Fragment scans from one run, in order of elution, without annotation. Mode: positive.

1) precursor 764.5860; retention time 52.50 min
data:
  184.1257: 281
  577.6892: 1093
  578.6803: 1356
  579.6753: 5034
  580.5328: 215
  706.6510: 10000

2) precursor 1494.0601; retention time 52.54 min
data:
  482.4203: 613
  706.7373: 10000
  707.7461: 2383
  708.7812: 1841
  709.7773: 1248
  720.8190: 693
  722.8389: 677
  730.6278: 1455
  731.6814: 877
  763.8030: 637
  784.7540: 2603
  785.6909: 883
  786.7580: 4768
  787.8115: 8018
  788.7466: 5439
  792.4935: 620
  801.1302: 969
  852.6670: 546
  996.9817: 506
  1116.9655: 731
  1391.3877: 671
  1434.3542: 850

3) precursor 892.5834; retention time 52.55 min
data:
  227.2109: 2522
  255.2124: 4829
  283.2684: 5645
  290.1815: 3027
  601.8300: 2063
  603.6700: 2673
  679.5170: 1908
  706.6177: 7363
  707.6892: 2467
  709.7415: 4014
  722.5710: 2510
  761.7214: 4148
  769.8715: 1676
  788.8529: 2122
  794.9226: 1791
  834.6483: 2874
  848.8485: 2629
  857.1110: 2072
  857.7959: 2520
  860.6968: 4741
  874.7963: 10000
  875.8104: 6768

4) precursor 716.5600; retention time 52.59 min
data:
  184.0454: 10000
  184.8699: 577
  573.6096: 864
  574.5910: 3792
  575.5857: 7510
  576.3335: 258
  698.7671: 324

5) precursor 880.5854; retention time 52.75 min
data:
  283.2645: 1757
  308.0805: 2216
  311.2369: 2576
  424.3296: 1613
  467.9915: 2476
  489.7004: 1765
  502.8968: 1444
  543.5530: 1595
  598.5272: 3118
  624.0325: 1548
  625.7106: 5679
  672.5850: 1648
  706.8864: 1515
  749.9633: 1636
  757.7567: 1694
  767.8052: 2094
  808.7471: 2356
  820.5275: 8394
  829.9996: 1658
  848.7163: 3303
  862.7510: 10000
  863.6678: 2861

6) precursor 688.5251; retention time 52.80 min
data:
  184.0340: 10000
  448.3638: 825
  480.4300: 218
  547.5907: 5938

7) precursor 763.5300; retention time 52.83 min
data:
  184.0727: 10000
  185.0765: 1541
  495.2620: 300
  578.5228: 1003
  663.6158: 218
  665.4424: 218

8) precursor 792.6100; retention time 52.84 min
data:
  130.9337: 230
  146.9812: 413
  147.9147: 204
  184.0727: 10000
  185.0761: 1306
  186.0766: 354
  207.9969: 250
  233.0676: 1226
  234.0708: 367
  252.2681: 238
  284.1792: 212
  285.7857: 213
  331.8017: 200
  361.7832: 261
  373.0824: 221
  383.1226: 299
  394.1220: 207
  534.0808: 215
  569.7380: 226
  587.5005: 351
  609.3815: 305
  609.4767: 333

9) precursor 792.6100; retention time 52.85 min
data:
  184.0394: 3030
  233.0183: 1208
  493.5881: 557
  560.7131: 998
  573.4860: 626
  603.6911: 602
  604.9048: 975
  605.6401: 4199
  606.6567: 2448
  607.6355: 8945
  608.5073: 539
  609.5566: 1439
  647.6738: 1763
  651.7891: 1613
  662.4995: 682
  707.6755: 1650
  732.9764: 1088
  733.6692: 3777
  734.6405: 2712
  757.6515: 754
  774.7247: 10000
  775.6541: 1176

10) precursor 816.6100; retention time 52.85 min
data:
  184.0640: 7432
  184.8041: 235
  477.3040: 202
  478.3700: 323
  561.6419: 339
  629.6725: 1362
  630.7167: 1467
  631.6740: 10000
  632.8202: 282
  731.6001: 533
  758.7712: 453
  798.7673: 1042

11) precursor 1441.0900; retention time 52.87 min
data:
  706.6506: 5737
  707.6655: 10000
  708.6586: 7358
  709.6194: 1582
  720.7258: 895
  721.6884: 1412
  722.6760: 1000
  723.7625: 332
  732.6829: 5508
  733.6451: 9961
  734.6450: 8682
  735.6390: 1644
  746.6782: 703
  747.6671: 1512
  748.7131: 1528
  749.7407: 318
  890.7816: 671
  891.8268: 569
  916.7792: 763
  917.7292: 687
  1381.1708: 1208
  1382.1941: 756

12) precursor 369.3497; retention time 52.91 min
data:
  135.1148: 4231
  148.0810: 2815
  161.1248: 4702
  162.1831: 4148
  176.1462: 2747
  189.2014: 3376
  203.1920: 3577
  204.2007: 5088
  216.2008: 3647
  220.2425: 2715
  230.2333: 2922
  233.2384: 3542
  234.2631: 5713
  243.2276: 3943
  244.2599: 10000
  257.2706: 3813
  258.2654: 8130
  259.2547: 4563
  260.3234: 5967
  274.3190: 4390
  288.3200: 8896
  314.3509: 2930

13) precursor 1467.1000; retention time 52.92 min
data:
  732.7321: 5635
  733.7084: 10000
  734.6865: 7383
  735.6576: 1167
  746.7443: 809
  747.7239: 1443
  748.7206: 1014
  749.7324: 202
  915.8296: 203
  916.7775: 633
  917.7753: 528
  1407.2371: 512
  1408.2041: 214

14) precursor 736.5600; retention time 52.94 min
data:
  124.9995: 273
  184.0726: 10000
  185.0762: 4431
  186.0770: 4480
  187.0803: 1131

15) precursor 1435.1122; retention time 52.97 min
data:
  702.7475: 592
  703.6728: 5864
  717.5576: 385
  732.6614: 8486
  733.7290: 415
  746.7381: 867
  915.7333: 10000
  916.6970: 220

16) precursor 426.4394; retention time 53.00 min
data:
  151.1529: 456
  156.1380: 553
  182.2250: 274
  216.2492: 239
  219.2330: 227
  296.3597: 751
  328.2417: 259
  342.4120: 300
  357.1918: 324
  366.3863: 1976
  369.2831: 350
  370.4084: 2111
  376.2047: 240
  380.4295: 729
  381.2805: 498
  382.3890: 311
  392.4682: 439
  396.4784: 665
  398.7736: 1417
  407.7032: 908
  408.4922: 10000
  409.4625: 6182

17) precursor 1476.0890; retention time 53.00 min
data:
  706.6523: 416
  732.6521: 9731
  733.5787: 508
  742.7527: 248
  743.7802: 371
  744.6929: 10000
  746.7306: 1575
  758.6359: 1586
  770.8506: 458
  915.7543: 469
  927.9023: 556
  1109.8099: 565
  1110.7900: 457
  1417.2098: 445

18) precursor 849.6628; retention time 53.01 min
data:
  117.1382: 8208
  118.1414: 1210
  184.0726: 10000
  235.0835: 477
  732.5506: 299

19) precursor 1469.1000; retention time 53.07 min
data:
  732.6738: 2462
  733.6631: 6533
  734.6533: 10000
  735.6373: 7124
  736.6396: 3274
  737.7445: 872
  746.6866: 276
  747.6575: 1174
  748.7321: 1165
  749.7085: 1582
  750.6541: 386
  916.9521: 377
  917.9342: 486
  918.7670: 533
  919.7919: 456
  1409.4915: 647

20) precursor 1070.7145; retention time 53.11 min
data:
  566.6667: 1715
  584.6415: 10000
  746.7906: 1848
  756.7277: 244
  859.6594: 204
  908.6754: 2930
  1052.9382: 570

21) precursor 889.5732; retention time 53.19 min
data:
  271.3283: 355
  331.1536: 224
  345.3274: 428
  603.7477: 226
  605.4449: 336
  629.6370: 10000
  633.1542: 274
  647.8257: 209
  706.7441: 1078
  732.8123: 697
  733.7471: 315
  756.8252: 213
  758.7510: 1006
  804.7849: 237
  830.6248: 253
  842.0121: 242
  857.7565: 610
  870.8826: 343
  871.7998: 1389
  872.8217: 383

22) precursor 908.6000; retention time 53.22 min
data:
  306.1476: 798
  322.2642: 646
  349.2944: 513
  561.7006: 589
  584.5938: 10000
  585.4891: 692
  603.7293: 2262
  604.7488: 487
  629.5903: 628
  648.5580: 567
  653.6713: 680
  721.8405: 509
  722.6965: 1646
  732.8030: 749
  746.6750: 603
  849.5204: 592
  850.8064: 536
  865.8409: 520
  872.8746: 663
  876.8275: 2184
  890.7760: 2766
  891.5836: 637

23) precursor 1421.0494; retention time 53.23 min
data:
  690.6349: 10000
  691.5889: 271
  704.6603: 911
  732.6529: 6382
  733.5178: 401
  746.6785: 1134
  873.8583: 383
  915.8516: 884
  1363.3115: 334

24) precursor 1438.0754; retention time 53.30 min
data:
  704.7039: 222
  705.8435: 748
  706.6428: 8022
  720.7282: 1166
  732.6332: 10000
  733.7186: 619
  746.6831: 1559
  889.7147: 834
  915.7231: 844
  916.8032: 360
  1379.2983: 576

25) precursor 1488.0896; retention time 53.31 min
data:
  696.5995: 234
  706.7241: 334
  732.6611: 9268
  746.7657: 1509
  754.6329: 651
  755.6738: 1375
  756.6902: 10000
  770.6930: 1610
  782.6883: 691
  915.8635: 343
  939.8257: 438
  1429.2681: 638

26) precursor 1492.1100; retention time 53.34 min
data:
  732.6738: 7178
  733.6465: 8799
  734.6563: 2314
  746.6798: 1185
  747.6825: 1302
  748.6639: 387
  757.7559: 364
  758.6780: 7944
  759.6728: 10000
  760.6526: 2681
  772.6454: 937
  773.7574: 1437
  774.7826: 359
  915.7025: 416
  916.7695: 629
  941.8040: 393
  942.8656: 555
  1432.2312: 957
  1433.3086: 322

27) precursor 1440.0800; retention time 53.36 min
data:
  705.6987: 396
  706.6690: 7695
  707.6395: 8521
  708.7225: 2695
  720.6761: 871
  721.6413: 1122
  722.7256: 392
  732.6870: 7349
  733.6758: 10000
  734.6394: 3638
  735.5825: 244
  746.7881: 1288
  747.6946: 1154
  748.6693: 583
  889.7693: 267
  890.7886: 524
  915.8567: 554
  916.7689: 1219
  917.7396: 1071
  918.8073: 218
  1380.2286: 640
  1381.2899: 504

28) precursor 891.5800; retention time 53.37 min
data:
  333.3246: 582
  341.4080: 356
  473.4111: 280
  585.5648: 345
  603.9387: 379
  629.7848: 2476
  630.6812: 2542
  631.7488: 8623
  632.5207: 336
  649.7999: 516
  732.8301: 394
  758.7496: 2225
  759.6799: 3396
  760.7112: 10000
  761.9336: 306
  832.6415: 324
  833.7814: 897
  850.7965: 447
  859.8071: 5054
  872.9690: 284
  873.8236: 2494
  874.8115: 280

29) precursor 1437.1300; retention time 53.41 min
data:
  703.7147: 220
  704.6877: 715
  705.6865: 6548
  719.7508: 367
  732.6527: 10000
  733.6188: 526
  746.6498: 847
  835.7410: 278
  888.8910: 317
  915.7130: 9023
  916.7433: 715

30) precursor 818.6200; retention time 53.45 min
data:
  184.1059: 2061
  185.0825: 539
  339.3896: 408
  518.4279: 899
  530.5486: 381
  545.7411: 575
  573.6226: 532
  594.4587: 461
  631.6410: 909
  633.7054: 2141
  634.8431: 380
  678.0784: 563
  697.6086: 426
  732.7744: 3586
  733.6918: 10000
  744.7539: 398
  747.8291: 1055
  758.7400: 772
  759.6969: 921
  760.7471: 3069
  800.8641: 2610
  801.7394: 955

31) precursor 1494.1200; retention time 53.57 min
data:
  732.6921: 3464
  733.7059: 8745
  734.6967: 9077
  735.6849: 4956
  736.7333: 905
  746.6720: 468
  747.7250: 1284
  748.7268: 1429
  749.8165: 487
  758.7161: 3730
  759.7347: 9082
  760.7380: 10000
  761.7224: 4941
  762.7065: 989
  772.7297: 484
  773.7415: 1465
  774.7274: 1226
  775.8763: 673
  917.7285: 629
  943.7328: 659
  944.8055: 502
  1434.3291: 1285

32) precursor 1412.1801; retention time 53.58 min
data:
  705.7672: 7427
  706.7056: 10000
  707.7015: 4519
  719.7759: 255
  720.7760: 423
  888.8134: 2815
  889.8027: 6016
  890.7852: 3169

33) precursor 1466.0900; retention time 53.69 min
data:
  705.7786: 311
  706.6725: 834
  707.7479: 721
  732.7031: 7930
  733.6697: 10000
  734.6875: 2722
  746.7341: 1038
  747.7271: 1241
  748.7149: 443
  758.6998: 692
  759.7246: 1454
  760.7465: 849
  761.6823: 243
  915.7410: 428
  916.8634: 735
  941.8225: 394
  942.8043: 970
  943.8167: 959
  1406.2850: 374
  1407.2178: 242

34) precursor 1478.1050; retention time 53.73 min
data:
  720.6561: 8550
  721.6881: 3462
  732.8347: 403
  733.7482: 284
  734.7152: 1575
  735.7709: 509
  746.7086: 538
  758.1110: 381
  758.7235: 10000
  759.7208: 4995
  760.8104: 218
  772.6732: 1522
  773.7614: 643
  844.9889: 209
  903.8265: 515
  904.7205: 290
  941.7565: 737
  942.8490: 331
  1419.3383: 388
  1420.2778: 416

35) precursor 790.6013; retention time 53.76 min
data:
  184.1602: 484
  603.6234: 1189
  604.6631: 1976
  605.6649: 10000
  606.4088: 373
  732.6581: 5381
  733.3976: 213
  772.7471: 346

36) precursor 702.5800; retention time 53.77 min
data:
  184.0922: 1318
  364.3882: 540
  520.6835: 251
  521.7375: 267
  522.7043: 1240
  540.6827: 521
  561.6279: 2065
  684.7114: 10000
  685.6285: 350

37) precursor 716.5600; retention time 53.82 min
data:
  184.0191: 10000
  573.5867: 1081
  574.6091: 4707
  575.5758: 8335
  576.4346: 245

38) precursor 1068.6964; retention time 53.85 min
data:
  493.4587: 245
  546.6575: 320
  564.6522: 3125
  582.6853: 395
  635.2747: 1632
  749.4354: 1278
  758.4756: 394
  839.6377: 342
  861.9039: 265
  863.5367: 1504
  881.0504: 456
  888.9324: 1296
  906.8702: 595
  914.0730: 348
  977.3407: 3560
  1009.8806: 476
  1017.9706: 334
  1019.4281: 1963
  1023.6831: 390
  1037.0087: 2107
  1051.0138: 10000
  1052.3062: 263

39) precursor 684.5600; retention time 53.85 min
data:
  252.2676: 757
  253.2712: 850
  254.2753: 262
  256.2625: 292
  264.2679: 9634
  265.2712: 10000
  266.2744: 3079
  282.2784: 745
  283.2819: 869
  284.2847: 312
  355.0688: 238
  359.0272: 334
  429.0885: 258
  491.4998: 237
  492.5043: 421
  503.4993: 555
  504.5041: 1199
  505.5150: 479
  506.5195: 732
  521.5111: 584
  522.5145: 919
  684.5687: 1969

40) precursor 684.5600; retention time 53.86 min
data:
  256.2794: 228
  264.2713: 6797
  265.2535: 6406
  266.2461: 1514
  429.0890: 964
  445.4562: 229
  491.5843: 421
  492.6954: 311
  502.5982: 3186
  503.5866: 10000
  504.5693: 6982
  505.5673: 1917
  506.6008: 1114
  520.5998: 953
  521.5787: 3110
  522.5733: 2020

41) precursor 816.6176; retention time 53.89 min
data:
  184.1148: 3362
  629.6399: 653
  630.6885: 1997
  631.7040: 10000
  757.7657: 553
  758.7053: 4607
  759.5912: 208
  798.7144: 446
  799.8760: 234

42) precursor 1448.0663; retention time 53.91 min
data:
  476.3702: 338
  690.6808: 3010
  715.7021: 823
  716.7031: 10000
  717.5020: 284
  730.8782: 1536
  732.6944: 6255
  733.6213: 689
  742.8236: 539
  746.7029: 1342
  757.7725: 253
  758.6689: 4365
  759.6776: 224
  772.8149: 465
  836.0298: 566
  899.8988: 308
  915.8573: 1404
  941.6982: 663
  942.5768: 425
  1261.0149: 231
  1389.2046: 845

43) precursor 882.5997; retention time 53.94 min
data:
  255.3041: 1190
  308.1812: 10000
  311.2285: 4971
  438.3795: 1552
  481.5305: 2773
  504.4089: 4658
  520.2014: 1472
  550.5978: 1273
  586.8034: 1829
  627.7430: 3132
  628.3655: 2886
  642.4403: 1225
  697.3695: 1405
  715.5878: 1667
  726.9813: 2063
  806.8230: 1765
  821.8085: 3013
  822.8517: 4087
  846.9202: 1099
  850.7684: 4519
  864.2437: 5786
  865.0134: 3052

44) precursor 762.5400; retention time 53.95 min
data:
  184.0845: 4631
  185.0490: 1265
  186.0180: 1000
  187.0395: 235
  577.6332: 10000
  621.7583: 272

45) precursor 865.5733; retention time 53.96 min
data:
  605.7291: 273
  680.7460: 302
  732.7329: 1418
  733.6589: 2915
  734.6447: 10000
  833.6646: 306
  847.4979: 372

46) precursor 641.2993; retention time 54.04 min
data:
  249.2535: 409
  267.2528: 7168
  340.0253: 2289
  368.3833: 692
  622.8733: 658
  624.2206: 10000

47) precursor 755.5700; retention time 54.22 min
data:
  184.0721: 603
  571.6500: 346
  572.5775: 1635
  695.6079: 1660
  696.5985: 10000
  697.6501: 243

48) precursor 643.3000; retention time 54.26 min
data:
  267.3047: 4131
  268.2699: 1175
  269.2966: 1392
  340.0578: 666
  341.0133: 313
  342.0999: 1497
  595.6551: 313
  623.6031: 349
  624.5930: 247
  625.6639: 1547
  626.3566: 10000
  626.9627: 300

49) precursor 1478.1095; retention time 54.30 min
data:
  720.7073: 9336
  732.7478: 383
  734.7020: 1656
  746.6998: 428
  758.7135: 10000
  759.5116: 376
  772.7151: 1367
  903.7947: 546
  941.8483: 582
  1419.2178: 574

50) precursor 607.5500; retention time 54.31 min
data:
  136.1279: 479
  137.1041: 1009
  138.1447: 513
  149.0877: 1071
  151.1924: 1040
  152.1629: 398
  247.2628: 2225
  248.2930: 2266
  265.2877: 9629
  266.2838: 10000
  267.2831: 5788
  268.2797: 4109
  269.2953: 536
  321.2914: 1769
  322.3559: 1946
  532.6372: 2653
  533.6212: 1287
  550.6827: 1947
  551.4448: 5070
  589.6591: 438

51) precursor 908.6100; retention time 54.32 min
data:
  283.3186: 1875
  309.2958: 1498
  320.2526: 764
  341.0485: 851
  566.8138: 1923
  572.6019: 1416
  584.7056: 10000
  585.6945: 1816
  611.6302: 991
  612.6982: 799
  648.7837: 1659
  676.7201: 1267
  714.6904: 983
  722.6224: 1472
  746.8035: 1615
  758.8617: 1177
  759.7284: 1138
  800.1808: 813
  848.5345: 1254
  876.9435: 1184
  890.7875: 4128
  891.6790: 1494

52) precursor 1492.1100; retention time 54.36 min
data:
  732.6654: 8091
  733.6584: 8696
  734.6599: 2399
  746.7017: 838
  747.6696: 1161
  748.7395: 496
  758.6598: 7866
  759.6747: 10000
  760.7976: 2544
  772.6647: 1185
  773.7130: 1499
  774.7443: 355
  915.8650: 266
  916.7627: 566
  941.8678: 486
  942.7585: 520
  1432.2731: 527
  1433.3187: 635

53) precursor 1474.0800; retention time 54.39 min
data:
  690.6959: 577
  692.6625: 288
  714.6611: 1949
  715.7045: 2917
  716.6676: 6841
  717.4487: 322
  729.8016: 592
  730.7627: 281
  742.7833: 453
  758.6405: 10000
  759.7230: 3328
  760.7472: 569
  772.8099: 818
  784.7600: 609
  897.7955: 266
  899.8953: 241
  941.9832: 246
  1415.3317: 208

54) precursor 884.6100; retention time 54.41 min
data:
  227.2675: 1192
  280.2153: 1139
  308.1979: 1448
  309.2363: 1427
  476.3561: 1199
  504.4810: 1270
  559.7593: 1294
  575.5377: 1462
  587.0171: 1329
  587.7771: 1766
  588.6917: 5039
  605.5796: 2693
  629.9065: 5054
  690.7554: 3250
  698.6685: 3918
  699.9462: 1145
  767.9082: 2791
  824.6631: 6074
  825.9734: 1942
  852.8912: 10000
  866.7937: 6602
  868.1846: 1272

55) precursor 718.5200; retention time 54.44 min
data:
  184.0359: 656
  575.6536: 1174
  576.6262: 3860
  577.5881: 10000
  578.2964: 298

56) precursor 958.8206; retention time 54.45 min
data:
  240.0888: 2634
  321.2736: 1969
  340.2013: 1863
  398.1328: 2776
  536.8627: 2876
  537.8596: 1693
  574.5432: 1719
  593.3635: 2318
  603.6876: 3872
  659.7225: 2739
  757.7808: 10000
  758.6741: 1919
  759.7222: 8906
  760.6115: 2710
  763.6119: 1667
  802.6688: 2472
  900.6996: 2502
  907.0594: 1896
  923.9897: 2693
  926.8236: 1780
  940.7247: 3174
  941.8661: 5303

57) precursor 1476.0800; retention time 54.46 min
data:
  690.7405: 4204
  691.7778: 3098
  715.8430: 878
  716.6919: 3838
  717.6746: 5571
  718.7407: 3706
  731.8021: 1061
  732.7461: 1681
  742.9869: 782
  743.7006: 1364
  758.7026: 8418
  759.6625: 10000
  760.7159: 5459
  772.7346: 1639
  773.8261: 993
  784.7681: 1718
  785.7577: 3594
  786.8600: 821
  883.9082: 571
  941.8503: 1058
  942.7567: 599
  1416.4065: 798

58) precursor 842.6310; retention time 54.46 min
data:
  184.0351: 1805
  587.7827: 333
  655.6823: 978
  656.6574: 1396
  657.7053: 10000
  658.7412: 328
  783.0798: 224
  784.7561: 1107
  824.8634: 1125

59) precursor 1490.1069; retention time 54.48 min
data:
  732.6451: 10000
  746.7168: 1385
  758.6552: 9844
  759.7234: 406
  772.6868: 1689
  915.7898: 579
  941.8325: 643
  1431.3182: 689

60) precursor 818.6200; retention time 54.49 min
data:
  184.0778: 10000
  631.7383: 242
  633.7810: 1659
  759.6666: 287
  760.7458: 818
  800.6970: 1359

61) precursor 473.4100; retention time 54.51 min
data:
  89.0114: 335
  113.1461: 242
  117.1210: 212
  132.0963: 609
  135.0096: 3745
  135.9865: 1553
  137.0185: 1179
  201.1256: 291
  202.1738: 396
  203.2273: 256
  247.0922: 1937
  248.1349: 2666
  249.1862: 1865
  360.3641: 5747
  361.3239: 10000
  417.3440: 814
  455.4450: 1045
  456.4847: 211

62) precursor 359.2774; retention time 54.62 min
data:
  107.0954: 862
  123.1264: 1049
  129.0489: 1890
  131.0628: 1954
  135.0206: 7930
  145.1743: 967
  147.1788: 1234
  162.1275: 892
  163.1799: 2064
  171.0612: 1317
  177.1348: 1013
  181.1282: 1008
  183.2223: 1049
  185.1378: 1707
  191.2234: 1951
  197.1711: 1688
  201.1437: 5205
  215.1302: 1049
  247.1472: 10000
  267.1673: 2114
  313.2136: 925
  341.3593: 9414

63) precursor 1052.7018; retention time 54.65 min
data:
  264.3311: 224
  269.2786: 1125
  297.2408: 374
  309.3197: 881
  548.6000: 3628
  566.6837: 1032
  710.8391: 558
  728.7618: 539
  872.8245: 1226
  890.6053: 1521
  894.7867: 223
  1020.9950: 296
  1034.8242: 10000
  1035.6639: 343

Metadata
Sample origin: Homo sapiens
Acquired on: LTQ Orbitrap Velos
Material: primary human airway epithelial cells
Time: 24 h
Method: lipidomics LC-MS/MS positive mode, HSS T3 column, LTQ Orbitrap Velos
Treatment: icMERS-CoV infection
Study: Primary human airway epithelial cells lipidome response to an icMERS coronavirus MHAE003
